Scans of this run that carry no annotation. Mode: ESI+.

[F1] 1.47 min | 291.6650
290.1522; 577 | 283.1577; 582 |
240.1314; 652 | 240.0936; 695 |
219.1540; 769 | 190.1194; 566 |
132.0597; 604 | 129.1056; 791 |
118.0866; 769 | 116.0717; 999

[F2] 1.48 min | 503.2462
503.2503; 676 | 501.2657; 381 |
500.2766; 440 | 372.1572; 488 |
244.1259; 608 | 244.0985; 657 |
243.1063; 498 | 226.0823; 259 |
199.1098; 273 | 187.1081; 999

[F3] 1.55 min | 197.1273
197.1254; 999 | 183.1494; 162 |
169.1355; 416 | 147.1114; 85 |
143.1101; 78 | 130.0922; 117 |
129.1041; 112 | 120.0817; 350 |
91.0602; 101 | 84.0730; 76

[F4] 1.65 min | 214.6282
186.1290; 93 | 185.1329; 246 |
169.0983; 90 | 166.1177; 116 |
158.1348; 84 | 131.0549; 105 |
130.0504; 999 | 130.0278; 137 |
115.0883; 381 | 84.0472; 158

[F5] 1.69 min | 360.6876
360.6858; 533 | 337.1513; 214 |
227.1758; 684 | 199.1823; 304 |
184.0949; 262 | 181.0566; 240 |
176.1184; 218 | 133.0609; 215 |
116.0702; 999 | 110.0721; 389

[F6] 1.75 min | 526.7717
526.7700; 545 | 525.2530; 257 |
414.2310; 220 | 341.2168; 873 |
327.1621; 252 | 251.1483; 294 |
244.1597; 221 | 244.1281; 470 |
223.1549; 411 | 203.1012; 999

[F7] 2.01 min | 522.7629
522.7633; 94 | 520.2493; 65 |
341.2173; 478 | 332.1426; 126 |
314.1675; 75 | 263.1378; 77 |
262.1288; 171 | 261.1225; 999 |
244.1644; 168 | 217.1165; 149

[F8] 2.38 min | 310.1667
310.1692; 102 | 251.1227; 77 |
245.1664; 96 | 245.1260; 99 |
244.1644; 617 | 226.1551; 90 |
217.1298; 94 | 147.1118; 144 |
130.0498; 72 | 104.0521; 999

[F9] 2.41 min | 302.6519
285.1158; 535 | 261.1259; 414 |
233.1306; 241 | 227.1025; 355 |
171.1148; 271 | 169.1211; 238 |
159.0890; 298 | 143.1152; 346 |
136.0712; 242 | 116.0690; 999

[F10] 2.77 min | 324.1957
322.1857; 340 | 279.1474; 74 |
244.1259; 153 | 213.1631; 76 |
209.1018; 403 | 192.0775; 111 |
181.1086; 109 | 166.0571; 95 |
117.0736; 76 | 116.0703; 999

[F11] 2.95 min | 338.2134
251.1498; 151 | 237.1339; 323 |
233.1386; 77 | 223.1538; 110 |
220.1124; 80 | 215.1364; 221 |
166.0604; 179 | 117.0732; 94 |
116.0707; 999 | 86.0917; 119

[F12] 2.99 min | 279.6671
263.1337; 215 | 200.1507; 112 |
199.1431; 648 | 197.1290; 136 |
182.1161; 88 | 171.1486; 703 |
169.1314; 160 | 167.1167; 115 |
166.0849; 893 | 120.0804; 999

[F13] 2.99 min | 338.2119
279.1419; 110 | 261.1331; 186 |
238.1391; 86 | 237.1337; 367 |
233.1389; 49 | 220.1081; 48 |
209.1372; 66 | 166.0622; 196 |
117.0732; 56 | 116.0698; 999

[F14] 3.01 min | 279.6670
263.1376; 193 | 199.1448; 426 |
197.1304; 135 | 180.1011; 123 |
171.1476; 446 | 169.1322; 126 |
167.1158; 176 | 166.0839; 756 |
126.0546; 139 | 120.0816; 999

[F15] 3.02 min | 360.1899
360.1920; 999 | 263.1411; 522 |
251.1488; 133 | 229.1749; 165 |
229.1525; 170 | 227.1740; 447 |
199.1755; 160 | 128.1057; 117 |
116.0599; 143 | 86.0942; 139

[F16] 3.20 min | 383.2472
326.2408; 147 | 322.1871; 88 |
310.2105; 176 | 244.1293; 999 |
229.1578; 127 | 213.1622; 248 |
197.1278; 100 | 185.1698; 191 |
147.0764; 82 | 116.0658; 121

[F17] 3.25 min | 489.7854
453.2451; 182 | 340.1605; 207 |
327.2094; 136 | 326.2059; 999 |
229.1553; 570 | 226.1166; 206 |
203.1015; 359 | 199.1439; 111 |
173.1292; 219 | 116.0698; 453

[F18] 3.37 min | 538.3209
538.3245; 143 | 328.2217; 191 |
263.1390; 74 | 230.1570; 91 |
230.1123; 98 | 229.1540; 242 |
216.1424; 143 | 215.1395; 999 |
200.1449; 68 | 183.1529; 70

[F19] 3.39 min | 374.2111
374.2093; 223 | 327.2059; 198 |
326.2078; 999 | 261.1258; 89 |
214.1251; 107 | 213.1230; 486 |
209.1323; 174 | 172.1164; 135 |
168.0738; 95 | 167.1165; 189

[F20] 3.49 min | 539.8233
328.2180; 235 | 327.2082; 909 |
326.2065; 690 | 244.1260; 137 |
230.1546; 464 | 229.1534; 999 |
215.1361; 383 | 197.1262; 347 |
183.1474; 209 | 116.0686; 154

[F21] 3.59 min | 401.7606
376.1985; 156 | 364.2318; 201 |
251.1483; 409 | 234.1221; 202 |
233.1366; 122 | 230.1540; 188 |
229.1549; 999 | 221.0999; 99 |
166.0594; 95 | 116.0710; 140

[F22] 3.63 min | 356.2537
356.2537; 999 | 354.1923; 131 |
296.1001; 174 | 243.1745; 196 |
239.1748; 216 | 237.1068; 198 |
211.1815; 160 | 200.1397; 127 |
155.1686; 251 | 154.1647; 152

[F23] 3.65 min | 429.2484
429.2443; 801 | 324.0958; 326 |
316.1606; 437 | 299.1053; 309 |
296.1027; 999 | 229.1575; 456 |
228.1593; 306 | 227.1568; 395 |
215.1422; 403 | 116.0706; 312

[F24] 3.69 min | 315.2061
315.2050; 999 | 282.0871; 97 |
226.1167; 95 | 225.1295; 102 |
203.0235; 124 | 200.1292; 86 |
167.0575; 93 | 116.0693; 104 |
112.0743; 133 | 105.0750; 91

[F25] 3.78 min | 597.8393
583.3224; 335 | 473.2715; 338 |
360.1919; 238 | 344.1796; 999 |
326.2054; 321 | 247.1169; 233 |
244.1277; 364 | 229.1534; 452 |
199.1065; 257 | 116.0708; 403

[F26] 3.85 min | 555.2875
360.1908; 244 | 318.1794; 265 |
264.1335; 282 | 247.1447; 280 |
245.1210; 271 | 236.1390; 378 |
229.1529; 198 | 223.1065; 999 |
219.1489; 261 | 120.0802; 752

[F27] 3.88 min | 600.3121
600.3152; 643 | 485.2472; 999 |
372.1646; 596 | 360.1874; 478 |
326.2037; 598 | 275.1135; 666 |
247.1193; 777 | 230.1118; 368 |
229.1518; 643 | 116.0721; 339

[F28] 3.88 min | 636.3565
583.3122; 428 | 491.2436; 906 |
245.1278; 681 | 244.1296; 478 |
229.1548; 757 | 227.1040; 480 |
215.1385; 649 | 199.1460; 856 |
166.0833; 999 | 116.0703; 693

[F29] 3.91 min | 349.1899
304.0765; 687 | 241.0926; 493 |
186.1353; 545 | 159.0714; 765 |
131.0461; 597 | 130.0625; 882 |
120.0825; 857 | 117.0729; 519 |
116.0651; 999 | 89.0577; 701

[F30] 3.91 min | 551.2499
551.2509; 999 | 549.2925; 828 |
326.1977; 450 | 245.1246; 776 |
244.1346; 446 | 235.1419; 414 |
230.1138; 732 | 229.1523; 704 |
215.1416; 549 | 213.0930; 390

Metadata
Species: Staphylococcus epidermidis
MS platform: maXis
Extract: methanol
Material: bacterial culture supernatant extract
Setting: healthy human skin isolate
Medium: Tryptic Soy Broth
Title: Staphylococcus healthy skin isolates
